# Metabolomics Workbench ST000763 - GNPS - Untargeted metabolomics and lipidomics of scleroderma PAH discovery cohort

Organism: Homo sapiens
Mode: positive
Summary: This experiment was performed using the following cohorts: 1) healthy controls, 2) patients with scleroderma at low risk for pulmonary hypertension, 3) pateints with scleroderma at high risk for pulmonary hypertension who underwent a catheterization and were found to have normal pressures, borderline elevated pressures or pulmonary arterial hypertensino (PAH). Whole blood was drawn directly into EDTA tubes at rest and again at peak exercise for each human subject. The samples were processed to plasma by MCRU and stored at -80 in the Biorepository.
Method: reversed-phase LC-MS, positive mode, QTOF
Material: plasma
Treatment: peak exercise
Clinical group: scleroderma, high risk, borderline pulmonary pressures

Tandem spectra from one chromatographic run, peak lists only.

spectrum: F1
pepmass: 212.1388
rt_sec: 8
mz: [84.086,85.077,89.065,101.109,128.045,133.083,153.104,170.127,195.121,212.137]
height: [35,5,46,11,71,6,20,42,100,30]

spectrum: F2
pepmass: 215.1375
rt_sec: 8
mz: [70.063,71.942,86.062,89.036,98.976,113.951,114.032,127.082,131.082,131.965,132.928,154.929,154.979,156.068,173.098,173.132,174.010,198.128]
height: [9,22,14,27,14,100,23,12,29,21,13,69,100,41,22,88,22,26]

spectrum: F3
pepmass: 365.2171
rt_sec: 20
mz: [84.079,100.108,179.032,180.029,221.132,222.083,222.110,244.779,264.120,265.111,266.114,281.183,282.137,282.165,323.160,323.193,347.110,348.168]
height: [44,69,28,32,31,38,42,35,48,53,73,42,35,28,38,88,100,50]

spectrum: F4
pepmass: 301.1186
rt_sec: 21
mz: [183.082,184.094,197.063,199.113,210.083,211.077,212.086,213.093,225.057,226.065,227.070,227.108,239.072,240.079,241.088,255.102,268.073,283.095]
height: [3,3,4,7,3,7,10,6,5,4,6,21,4,13,13,100,3,20]

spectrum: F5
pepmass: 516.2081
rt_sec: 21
mz: [104.992,105.996,186.995,187.998,268.999,270.001,351.006,351.995,352.010,429.163,433.008,434.009,434.170,434.188,498.188,516.201]
height: [13,5,60,39,82,100,11,4,12,4,23,69,4,10,4,85]

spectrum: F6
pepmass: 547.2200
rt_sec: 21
mz: [120.966,136.940,186.995,202.969,218.944,268.999,284.971,300.946,301.002,366.975,382.950,383.052,383.120,448.980,464.953,465.030,530.196,547.219]
height: [7,48,7,34,42,6,86,100,9,14,30,5,6,41,62,7,12,41]

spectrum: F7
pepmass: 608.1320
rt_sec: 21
mz: [114.893,260.922,268.992,276.901,278.898,278.949,284.971,292.024,314.988,360.962,361.962,427.940,509.933,525.895,525.964,531.075,591.362,608.133]
height: [7,6,7,9,13,6,7,6,7,12,10,6,10,10,7,11,9,100]

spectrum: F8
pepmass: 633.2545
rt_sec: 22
mz: [207.019,255.113,283.110,284.971,299.136,300.147,300.937,301.118,303.135,315.132,333.146,429.170,468.968,551.009,551.223,615.232,616.234,633.253]
height: [3,4,2,3,14,4,3,11,3,6,9,2,5,4,5,4,3,100]

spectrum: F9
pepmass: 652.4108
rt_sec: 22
mz: [112.899,114.893,136.941,218.947,260.934,276.901,292.870,292.883,294.884,406.178,472.179,472.860,480.918,554.859,554.893,570.899,634.282,652.402]
height: [22,17,28,21,29,26,18,31,16,13,14,25,39,48,15,15,12,100]

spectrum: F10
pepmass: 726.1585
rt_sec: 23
mz: [136.939,218.944,300.011,300.945,316.922,377.062,561.989,589.104,590.114,607.124,608.133,628.079,643.946,644.226,666.174,666.228,708.150,726.161]
height: [4,2,3,4,2,2,3,8,7,13,4,2,2,2,29,4,17,100]

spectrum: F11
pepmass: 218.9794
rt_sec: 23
mz: [136.935]
height: [100]

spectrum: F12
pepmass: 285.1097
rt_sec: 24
mz: [104.992,120.966,137.079,186.995,202.969,206.073,241.080,243.113,285.110]
height: [4,52,3,5,100,5,6,4,79]

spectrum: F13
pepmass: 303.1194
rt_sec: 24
mz: [94.930,122.924,136.938,138.938,160.897,204.972,218.938,220.941,221.055,258.933,303.119]
height: [1,1,5,27,1,1,2,14,1,2,100]

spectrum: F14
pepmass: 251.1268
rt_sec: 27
mz: [59.053,86.097,117.091,121.028,133.065,135.044,135.084,139.038,149.023,149.063,153.055,168.002,177.065,191.111,205.123,209.119,233.116]
height: [4,6,3,12,3,7,3,6,9,9,13,4,5,3,5,100,12]

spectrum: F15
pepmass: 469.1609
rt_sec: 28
mz: [175.002,229.057,303.124,349.106,378.082,396.103,409.162,409.215,410.158,416.301,452.147,452.171,452.299,452.322,469.162]
height: [1,1,2,7,1,8,15,6,3,1,1,14,2,1,100]

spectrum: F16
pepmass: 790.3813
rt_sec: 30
mz: [105.070,121.065,267.122,387.181,404.206,790.382]
height: [8,4,9,100,57,25]

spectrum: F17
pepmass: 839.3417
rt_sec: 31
mz: [425.136,453.167,839.340]
height: [36,100,15]

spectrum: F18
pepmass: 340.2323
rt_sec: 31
mz: [55.023,73.066,89.063,99.046,100.114,117.091,177.129,189.115,233.140,249.101,275.100,281.174,305.125,305.218,323.129,323.210,323.257,340.236]
height: [3,4,3,43,3,19,3,3,19,2,3,4,6,3,9,42,3,100]

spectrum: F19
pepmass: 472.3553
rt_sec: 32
mz: [133.089,135.122,241.199,251.195,263.238,277.218,293.248,301.211,319.219,337.237,359.295,373.309,377.315,391.323,401.318,419.323,437.331,455.329]
height: [11,8,12,7,11,7,12,18,14,19,8,23,14,20,13,32,45,100]

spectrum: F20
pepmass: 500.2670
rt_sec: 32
mz: [86.095,175.135,250.174,279.237,305.226,374.972,387.184,401.337,405.342,411.323,429.343,440.100,447.305,447.344,465.310,465.353,483.339,483.367]
height: [15,25,10,7,32,12,20,39,21,37,100,17,13,77,22,99,56,97]

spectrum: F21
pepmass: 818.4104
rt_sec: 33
mz: [119.086,135.081,281.140,387.182,404.208,415.213,432.239,818.410]
height: [12,3,6,26,13,100,45,23]

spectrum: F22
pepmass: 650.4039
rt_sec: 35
mz: [119.085,219.174,235.180,236.140,236.185,281.139,415.210,432.238,437.194,650.403]
height: [4,56,8,2,6,2,17,5,3,100]

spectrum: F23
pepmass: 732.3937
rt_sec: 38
mz: [113.062,119.086,135.082,281.141,301.166,318.191,318.302,397.190,415.213,432.238,437.199,438.201,612.154,732.398]
height: [4,12,4,5,7,17,86,3,100,56,7,7,3,13]

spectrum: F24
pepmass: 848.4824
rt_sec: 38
mz: [119.086,120.089,135.081,281.139,282.143,415.212,416.216,417.219,432.238,433.242,434.246]
height: [17,7,5,7,6,72,100,68,32,46,34]

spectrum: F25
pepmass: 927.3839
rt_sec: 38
mz: [453.160,513.180,867.363,927.381]
height: [7,100,19,48]

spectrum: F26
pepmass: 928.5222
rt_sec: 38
mz: [415.210,513.178,514.183,514.316,868.364]
height: [6,24,25,100,8]

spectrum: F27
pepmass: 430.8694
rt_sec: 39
mz: [105.070,119.080,119.088,120.091,129.050,133.064,135.084,151.071,264.117,264.133,279.119,279.133,297.134,395.291,396.178,413.319,414.186,415.212]
height: [13,4,4,4,6,94,6,8,11,5,32,8,100,10,3,3,13,54]

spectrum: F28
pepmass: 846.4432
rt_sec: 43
mz: [119.086,135.081,281.139,295.118,397.201,415.210,432.237,846.440]
height: [12,5,11,3,3,100,38,14]

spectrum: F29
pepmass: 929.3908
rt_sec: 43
mz: [415.212,416.213,453.159,454.166,513.179,514.180,514.315,515.188,515.319,867.363,869.362,929.390]
height: [7,4,8,3,11,19,77,52,100,41,20,38]

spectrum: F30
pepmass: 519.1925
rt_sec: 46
mz: [416.220,437.194,459.176,502.280,519.195]
height: [5,100,16,3,23]

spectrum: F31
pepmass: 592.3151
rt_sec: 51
mz: [88.078,88.114,100.115,331.136,377.103,387.195,395.099,433.157,451.162,493.213,534.358,536.230,590.423,592.315]
height: [1,1,3,1,1,3,1,2,17,12,1,1,1,100]

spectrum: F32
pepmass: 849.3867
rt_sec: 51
mz: [119.086,282.144,415.216,416.217,417.221,418.221,432.239,433.243,434.246,435.177,435.238,437.195,849.385]
height: [5,3,15,26,29,11,4,6,9,100,5,89,61]

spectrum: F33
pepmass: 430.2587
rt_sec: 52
mz: [105.069,111.044,119.086,133.065,151.076,251.128,263.130,279.123,385.205,395.192,412.270,413.198,430.261]
height: [4,5,4,100,4,60,22,38,13,10,5,62,82]

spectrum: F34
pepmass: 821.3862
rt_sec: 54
mz: [407.184,437.194,821.386]
height: [89,100,43]

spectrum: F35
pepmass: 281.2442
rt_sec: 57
mz: [79.057,81.073,85.041,91.053,95.085,98.976,105.072,107.085,133.065,135.082,245.223,253.249,263.235,281.247]
height: [4,3,3,3,5,3,9,6,100,13,5,5,8,37]

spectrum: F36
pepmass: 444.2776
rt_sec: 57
mz: [59.063,119.086,133.066,135.080,175.062,235.149,251.127,265.134,279.122,287.068,293.142,343.130,363.330,390.344,391.327,399.200,427.210,427.345]
height: [36,70,12,7,7,7,9,7,7,10,9,60,15,11,7,90,100,9]

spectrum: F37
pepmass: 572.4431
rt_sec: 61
mz: [89.061,100.114,119.085,133.086,177.111,184.071,221.137,229.219,273.242,305.119,339.184,415.253,455.254,513.166,519.408,537.416,555.409,572.436]
height: [3,2,1,4,3,1,2,1,1,1,1,14,1,1,2,4,14,100]

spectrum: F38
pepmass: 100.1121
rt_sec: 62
mz: [53.042,55.058,83.088,100.114]
height: [4,100,72,64]

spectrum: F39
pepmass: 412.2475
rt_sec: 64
mz: [55.057,74.098,83.089,100.113,133.063,146.152,157.105,171.115,245.117,313.191,349.172,359.282,371.160,377.305,395.317,412.250]
height: [3,5,8,77,6,6,3,3,10,3,3,9,3,11,5,100]

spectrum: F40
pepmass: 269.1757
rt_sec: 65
mz: [80.976,82.978,98.985,100.988,155.047,156.052,157.051,212.114,213.116,269.179]
height: [7,4,82,100,8,13,22,6,27,57]

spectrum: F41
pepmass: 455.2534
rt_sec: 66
mz: [59.063,100.113,397.197,419.359,437.365,455.258]
height: [48,3,2,2,2,100]

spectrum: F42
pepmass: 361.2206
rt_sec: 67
mz: [105.034,111.009,129.018,139.003,157.014,163.074,164.078,185.081,213.069,240.988,258.992,259.154,287.151,300.991,301.042,301.139,302.149,344.155]
height: [5,17,85,15,9,16,19,100,6,57,6,80,5,6,14,50,8,8]

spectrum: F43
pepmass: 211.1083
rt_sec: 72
mz: [62.966,80.978,98.986,127.063,127.081,151.119,169.060,169.086,169.107]
height: [4,17,100,62,16,6,13,60,28]

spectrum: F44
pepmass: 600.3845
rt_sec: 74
mz: [100.113,119.085,133.087,281.143,415.208,415.258,479.188,483.246,501.276,501.295,503.193,540.245,542.321,547.435,565.443,583.197,598.467,600.386]
height: [4,5,3,3,18,6,13,9,6,3,5,8,21,3,3,4,3,100]

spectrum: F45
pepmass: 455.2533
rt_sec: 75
mz: [59.063,101.122,119.084,133.068,284.183,288.168,297.183,391.355,395.150,395.350,395.363,397.210,401.340,419.363,419.381,437.353,438.349,455.252]
height: [42,1,12,4,4,4,4,7,9,2,4,3,10,3,2,10,5,100]

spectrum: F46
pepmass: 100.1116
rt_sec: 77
mz: [53.041,55.058,83.088,100.114]
height: [4,100,72,61]

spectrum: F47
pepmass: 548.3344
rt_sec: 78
mz: [184.073,487.222,505.233,531.188,548.334]
height: [48,5,16,2,100]

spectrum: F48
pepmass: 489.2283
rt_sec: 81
mz: [59.064,105.069,119.089,120.086,133.065,134.069,135.085,249.109,249.117,250.116,404.964,415.208,416.217,426.237,429.148,433.148,472.280,489.227]
height: [22,4,1,2,3,1,1,2,2,3,1,3,2,2,1,3,7,100]

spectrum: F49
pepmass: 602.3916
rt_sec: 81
mz: [104.109,184.072,526.333,542.314,544.337,602.385]
height: [4,11,7,5,100,16]

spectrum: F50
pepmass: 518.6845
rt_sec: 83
mz: [88.078,88.113,100.114,116.107,116.145,146.980,257.248,267.156,313.273,459.249,501.410]
height: [5,4,6,4,4,26,7,3,37,100,5]

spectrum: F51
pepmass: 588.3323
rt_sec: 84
mz: [83.087,100.113,105.069,119.051,119.090,133.067,186.157,249.111,369.167,383.139,426.215,489.229,530.299,543.203,543.218,571.274,586.445,588.329]
height: [1,11,2,1,1,1,1,2,3,1,1,13,1,1,1,2,1,100]

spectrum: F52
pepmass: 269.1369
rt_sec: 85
mz: [100.118,111.005,141.060,152.106,157.010,191.176,225.136,227.152,251.125]
height: [20,21,36,37,100,28,15,60,16]

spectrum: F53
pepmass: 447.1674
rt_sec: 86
mz: [259.013,267.163,327.185,327.214,387.207,387.240,391.107,447.167]
height: [7,100,33,9,3,11,4,48]

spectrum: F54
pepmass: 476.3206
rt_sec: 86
mz: [74.099,375.111,393.196,393.231,403.230,431.174,435.127,459.277,459.305,476.321]
height: [56,3,2,2,2,44,5,2,2,100]

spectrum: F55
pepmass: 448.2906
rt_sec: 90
mz: [129.018,139.002,157.013,185.081,213.075,217.034,259.154,269.137,273.097,329.160,361.223,403.234,431.176,448.291]
height: [7,4,6,13,5,5,9,3,8,30,10,45,2,100]

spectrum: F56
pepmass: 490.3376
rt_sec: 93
mz: [88.077,88.114,445.191]
height: [45,100,7]

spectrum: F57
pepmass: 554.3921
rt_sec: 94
mz: [184.073,478.327,496.339,554.393]
height: [13,8,100,13]

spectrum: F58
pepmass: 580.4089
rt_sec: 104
mz: [184.073,504.345,522.355,580.407]
height: [12,6,100,14]

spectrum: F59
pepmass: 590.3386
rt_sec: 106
mz: [100.113,165.033,183.042,229.002,379.106,435.170,491.231,590.336]
height: [4,3,8,23,9,100,43,70]

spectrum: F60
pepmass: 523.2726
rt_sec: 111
mz: [59.063,104.108,105.112,125.000,184.073,185.075,340.289,359.191,487.415,505.345,505.417,521.686,523.269]
height: [24,21,6,8,89,25,7,5,3,43,8,4,100]
